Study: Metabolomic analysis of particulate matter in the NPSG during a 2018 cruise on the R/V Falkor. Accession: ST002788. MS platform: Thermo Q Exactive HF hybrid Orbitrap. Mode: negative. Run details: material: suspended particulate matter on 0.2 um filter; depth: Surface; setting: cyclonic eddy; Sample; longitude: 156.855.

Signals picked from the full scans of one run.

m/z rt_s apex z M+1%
117.018 1132 1.7e5 - -
227.411 1134 1.7e5 - -
128.034 1135 1.2e5 - -
134.960 1135 1.2e5 - -
273.135 1135 1.0e5 - -
214.933 1135 9.3e4 - -
122.035 1136 4.7e5 - -
219.088 1136 9.0e4 - -
60.974 1137 1.8e5 - -
191.057 1137 1.3e5 - -
173.977 1137 1.2e5 - -
83.993 1140 1.3e5 - -
104.985 1140 1.0e5 - -
112.039 1140 9.3e4 - -
280.906 1140 8.6e4 - -
60.979 1140 1.5e5 - -
117.003 1140 8.8e4 - -
133.059 1141 1.5e5 - -
84.008 1141 1.4e5 - -
157.086 1142 1.0e5 - -
61.017 1143 4.8e5 - -
94.029 1143 1.7e5 - -
160.978 1143 9.6e4 - -
148.051 1144 7.0e5 - -
60.870 1144 6.2e5 - -
118.040 1144 6.2e5 - -
130.040 1144 5.3e5 - -
90.009 1144 4.3e5 - -
93.008 1144 3.4e5 - -
202.073 1144 2.6e5 - -
133.040 1144 2.4e5 - -
116.024 1144 2.3e5 - -
161.046 1144 2.1e5 - -
184.062 1144 1.7e5 - -
67.029 1144 1.6e5 - -
228.089 1144 1.6e5 - -
120.019 1144 1.4e5 - -
188.057 1144 1.3e5 - -
196.063 1144 1.2e5 - -
219.088 1144 1.1e5 - -
200.057 1144 1.1e5 - -
147.030 1144 9.3e4 - -
123.019 1145 1.8e5 - -
69.008 1146 1.7e5 - -
193.073 1146 1.1e5 - -
96.959 1147 5.9e5 - -
162.959 1147 2.1e5 - -
246.930 1147 1.8e5 - -
144.975 1147 1.2e5 - -
149.962 1148 1.8e5 - -
188.954 1148 1.4e5 - -
191.057 1148 1.2e5 - -
138.030 1148 1.2e5 - -
289.130 1149 1.0e5 - -
96.976 1149 8.5e4 - -
60.980 1150 3.3e5 - -
214.934 1150 1.2e5 - -
104.985 1151 1.4e5 - -
184.937 1151 9.9e4 - -
158.008 1152 1.5e5 - -
116.933 1152 1.0e5 - -
61.036 1153 2.6e5 - -
183.067 1153 1.2e5 - -
146.071 1154 2.1e5 - -
94.992 1154 1.6e5 - -
100.003 1154 1.3e5 - -
191.057 1154 1.3e5 - -
108.056 1154 1.2e5 - -
94.004 1154 1.1e5 - -
222.915 1154 1.0e5 - -
157.051 1155 5.5e5 - -
133.051 1155 5.5e5 - -
171.067 1155 5.3e5 - -
90.009 1155 4.7e5 - -
172.062 1155 3.5e5 - -
186.078 1155 3.3e5 - -
160.051 1155 3.3e5 - -
187.062 1155 2.7e5 - -
198.078 1155 2.6e5 - -
190.073 1155 2.4e5 - -
216.089 1155 2.1e5 - -
146.035 1155 2.0e5 - -
174.067 1155 1.6e5 - -
135.055 1155 1.5e5 - -
191.093 1155 1.3e5 - -
120.019 1155 1.2e5 - -
176.046 1155 1.2e5 - -
61.027 1156 2.9e5 - -
60.957 1156 2.0e5 - -
61.009 1156 1.4e5 - -
188.057 1156 1.3e5 - -
228.089 1156 9.7e4 - -
191.975 1156 9.0e4 - -
138.019 1158 9.9e4 - -
105.959 1158 9.7e4 - -
101.034 1159 1.8e5 - -
156.000 1159 9.9e4 - -
164.082 1159 8.6e4 - -
115.075 1160 4.0e5 - -
137.940 1161 1.6e5 - -
128.034 1162 1.3e5 - -
277.130 1162 1.0e5 - -
61.027 1162 2.5e5 - -
96.911 1162 1.7e5 - -
173.977 1162 9.8e4 - -
94.913 1164 1.1e5 - -
214.933 1164 1.1e5 - -
61.037 1164 1.0e5 - -
171.138 1165 1.7e5 - -
102.988 1166 4.3e5 - -
125.899 1166 1.7e5 - -
184.007 1167 1.1e5 - -
166.054 1167 1.1e5 - -
61.002 1168 4.5e5 - -
60.957 1168 2.0e5 - -
135.944 1169 2.8e5 - -
171.102 1169 1.1e5 - -
164.082 1170 9.6e4 - -
227.406 1171 1.8e5 - -
85.028 1171 1.6e5 - -
76.987 1171 1.3e5 - -
348.870 1173 1.1e5 - -
129.018 1173 9.9e4 - -
83.993 1173 9.0e4 - -
150.959 1173 1.4e5 - -
256.911 1173 1.2e5 - -
96.959 1174 3.8e5 - -
60.016 1174 1.4e5 - -
105.959 1174 1.2e5 - -
248.922 1174 1.2e5 - -
277.130 1174 1.2e5 - -
72.008 1174 1.1e5 - -
113.060 1174 8.5e4 - -
100.003 1174 8.4e4 - -
163.062 1175 7.1e5 - -
120.056 1175 6.5e5 - -
147.067 1175 3.1e5 - -
69.008 1175 2.8e5 - -
164.046 1175 2.8e5 - -
166.061 1175 2.4e5 - -
89.013 1175 1.9e5 - -
140.046 1175 1.8e5 - -
108.039 1175 1.6e5 - -
156.056 1175 1.2e5 - -
200.094 1175 1.1e5 - -
196.063 1175 1.0e5 - -
94.913 1175 9.8e4 - -
138.066 1176 2.6e5 - -
191.093 1176 1.2e5 - -
176.046 1176 1.1e5 - -
214.933 1177 1.5e5 - -
172.976 1178 3.6e5 - -
61.009 1178 1.6e5 - -
200.057 1178 1.2e5 - -
95.979 1178 1.2e5 - -
61.027 1179 2.4e5 - -
227.410 1179 1.8e5 - -
61.010 1179 1.6e5 - -
61.007 1179 1.3e5 - -
100.039 1180 1.8e5 - -
228.089 1180 1.3e5 - -
210.078 1180 1.2e5 - -
204.089 1180 1.1e5 - -
184.062 1180 1.1e5 - -
151.050 1180 1.0e5 - -
107.024 1181 6.4e5 - -
95.024 1181 6.3e5 - -
82.040 1181 6.1e5 - -
150.066 1181 6.0e5 - -
124.051 1181 5.7e5 - -
159.067 1181 4.6e5 - -
93.008 1181 4.6e5 - -
97.040 1181 4.3e5 - -
125.035 1181 4.1e5 - -
99.019 1181 3.7e5 - -
111.019 1181 3.6e5 - -
111.055 1181 3.3e5 - -
238.949 1181 3.1e5 - -
152.046 1181 2.9e5 - -
161.046 1181 2.6e5 - -
67.029 1181 2.5e5 - -
110.043 1181 2.5e5 - -
201.077 1181 2.4e5 - -
172.062 1181 2.4e5 - -
144.056 1181 2.3e5 - -
127.050 1181 2.3e5 - -
96.008 1181 2.2e5 - -
84.019 1181 2.1e5 - -
191.057 1181 2.1e5 - -
96.056 1181 2.0e5 - -
138.030 1181 1.9e5 - -
165.077 1181 1.8e5 - -
98.035 1181 1.8e5 - -
178.062 1181 1.8e5 - -
108.056 1181 1.8e5 - -
139.050 1181 1.7e5 - -
135.030 1181 1.7e5 - -
160.062 1181 1.6e5 - -
110.024 1181 1.5e5 - -
151.062 1181 1.4e5 - -
179.057 1181 1.3e5 - -
96.911 1181 1.3e5 - -
104.024 1181 1.2e5 - -
119.060 1181 1.2e5 - -
193.073 1181 1.1e5 - -
116.034 1181 1.1e5 - -
112.039 1181 1.1e5 - -
146.054 1181 1.0e5 - -
98.024 1182 4.8e5 - -
110.035 1182 4.4e5 - -
150.030 1182 2.0e5 - -
280.906 1182 1.5e5 - -
198.956 1182 1.2e5 - -
79.029 1182 1.0e5 - -
60.982 1183 3.6e5 - -
119.024 1183 2.3e5 - -
134.071 1183 1.8e5 - -
76.003 1183 1.5e5 - -
114.985 1184 3.0e5 - -
89.013 1184 1.5e5 - -
174.974 1184 1.1e5 - -
60.870 1184 6.0e5 - -
61.017 1184 4.4e5 - -
113.035 1184 1.9e5 - -
120.019 1185 1.5e5 - -
128.034 1186 1.2e5 - -
196.935 1188 4.2e5 - -
259.920 1188 2.2e5 - -
304.921 1188 2.2e5 - -
256.236 1188 1.5e5 - -
61.027 1189 2.7e5 - -
325.891 1189 2.2e5 - -
60.957 1189 1.8e5 - -
100.002 1189 1.1e5 - -
87.019 1190 1.3e5 - -
370.893 1190 1.3e5 - -
101.023 1191 2.3e5 - -
333.880 1191 2.0e5 - -
187.062 1191 1.8e5 - -
60.978 1191 1.4e5 - -
142.980 1191 1.4e5 - -
292.906 1192 2.7e5 - -
138.030 1193 1.5e5 - -
208.953 1194 3.7e5 - -
288.888 1194 3.3e5 - -
484.837 1194 2.8e5 - -
258.909 1194 2.5e5 - -
406.859 1194 1.7e5 - -
96.911 1194 1.3e5 - -
74.961 1194 3.3e5 - -
204.913 1194 1.2e5 - -
72.008 1194 1.2e5 - -
590.802 1195 4.2e5 - -
419.868 1195 4.0e5 - -
398.870 1195 3.4e5 - -
227.407 1195 2.9e5 - -
238.913 1195 2.1e5 - -
206.937 1196 2.5e5 - -
300.894 1196 1.7e5 - -
60.967 1197 6.9e5 - -
180.926 1197 5.8e5 - -
451.852 1197 3.3e5 - -
557.817 1197 1.6e5 - -
248.895 1197 1.3e5 - -
458.827 1197 1.3e5 - -
76.958 1197 1.0e5 - -
61.027 1198 2.7e5 - -
60.974 1198 1.9e5 - -
431.855 1198 1.5e5 - -
140.933 1198 1.3e5 - -
392.855 1199 2.7e5 - -
78.918 1200 2.6e5 - -
177.946 1200 2.3e5 - -
270.917 1200 2.0e5 - -
82.974 1200 1.5e5 - -
486.855 1200 1.3e5 - -
188.057 1200 1.2e5 - -
118.040 1201 6.7e5 - -
90.009 1201 4.8e5 - -
352.863 1201 3.9e5 - -
353.896 1201 3.3e5 - -
630.795 1201 2.5e5 - -
287.924 1201 2.3e5 - -
139.050 1201 1.4e5 - -
345.888 1202 2.7e5 - -
504.835 1202 1.8e5 - -
190.073 1202 1.7e5 - -
246.898 1203 5.3e5 - -
380.871 1203 1.8e5 - -
251.421 1203 3.2e5 - -
239.930 1203 3.0e5 - -
150.030 1203 1.4e5 - -
274.926 1204 1.8e5 - -
98.966 1204 1.6e5 - -
100.039 1204 1.6e5 - -
145.979 1204 1.2e5 - -
286.891 1205 4.8e5 - -
304.902 1205 4.6e5 - -
525.833 1205 2.2e5 - -
500.816 1206 3.0e5 - -
288.920 1206 2.6e5 - -
220.918 1206 2.0e5 - -
358.387 1206 1.5e5 - -
380.890 1207 2.5e5 - -
182.923 1207 2.3e5 - -
116.933 1207 1.2e5 - -
61.018 1208 5.0e5 - -
124.982 1208 4.2e5 - -
61.002 1209 6.6e5 - -
323.899 1209 2.7e5 - -
273.926 1209 2.0e5 - -
842.721 1209 1.9e5 - -
313.918 1209 1.8e5 - -
376.882 1210 4.3e5 - -
127.050 1210 1.8e5 - -
379.875 1210 1.8e5 - -
356.873 1210 1.6e5 - -
127.039 1210 1.3e5 - -
284.906 1211 3.0e5 - -
549.819 1212 3.8e5 - -
569.814 1212 3.5e5 - -
591.805 1212 2.5e5 - -
220.950 1212 2.4e5 - -
138.030 1212 2.1e5 - -
606.781 1212 1.6e5 - -
390.871 1212 5.1e5 - -
284.408 1212 3.6e5 - -
61.005 1212 2.0e5 - -
89.023 1212 1.8e5 - -
119.024 1213 3.6e5 - -
251.919 1213 3.5e5 - -
116.024 1213 3.1e5 - -
133.040 1213 3.0e5 - -
198.078 1213 2.6e5 - -
164.977 1213 1.6e5 - -
203.057 1213 1.4e5 - -
117.019 1213 1.4e5 - -
337.888 1214 5.7e5 - -
463.849 1214 4.3e5 - -
60.957 1214 2.7e5 - -
89.013 1214 1.4e5 - -
622.797 1215 2.1e5 - -
482.872 1215 1.5e5 - -
304.404 1216 5.7e5 - -
150.066 1216 5.4e5 - -
508.835 1216 3.3e5 - -
576.802 1216 3.2e5 - -
705.797 1216 2.4e5 - -
641.825 1216 1.8e5 - -
71.982 1216 1.8e5 - -
108.039 1216 1.7e5 - -
94.029 1216 1.7e5 - -
199.955 1216 1.6e5 - -
357.885 1217 6.6e5 - -
60.870 1217 6.5e5 - -
458.859 1217 5.9e5 - -
443.354 1217 5.7e5 - -
162.067 1217 3.9e5 - -
752.756 1217 2.7e5 - -
720.771 1217 2.4e5 - -
113.035 1217 2.3e5 - -
736.797 1217 1.8e5 - -
345.888 1217 1.7e5 - -
110.043 1217 1.4e5 - -
227.405 1218 3.1e5 - -
146.071 1218 2.3e5 - -
173.083 1218 1.9e5 - -
293.920 1218 1.8e5 - -
130.040 1219 6.3e5 - -
463.351 1219 5.7e5 - -
159.067 1219 5.0e5 - -
146.035 1219 3.4e5 - -
172.062 1219 3.0e5 - -
177.947 1219 2.8e5 - -
864.719 1219 2.7e5 - -
157.015 1219 2.4e5 - -
201.078 1219 2.0e5 - -
750.260 1219 1.4e5 - -
258.909 1220 3.2e5 - -
314.918 1220 3.0e5 - -
160.051 1220 2.8e5 - -
150.030 1220 2.6e5 - -
164.046 1220 2.5e5 - -
210.078 1220 2.1e5 - -
379.875 1220 1.8e5 - -
96.056 1220 1.6e5 - -
135.055 1220 1.4e5 - -
516.832 1220 4.6e5 - -
187.062 1220 3.3e5 - -
114.019 1220 2.9e5 - -
190.073 1220 1.9e5 - -
139.050 1220 1.6e5 - -
61.009 1220 1.6e5 - -
66.009 1221 6.8e5 - -
175.062 1221 4.3e5 - -
189.078 1221 3.6e5 - -
67.029 1221 3.0e5 - -
96.008 1221 2.7e5 - -
161.046 1221 2.7e5 - -
107.037 1221 2.0e5 - -
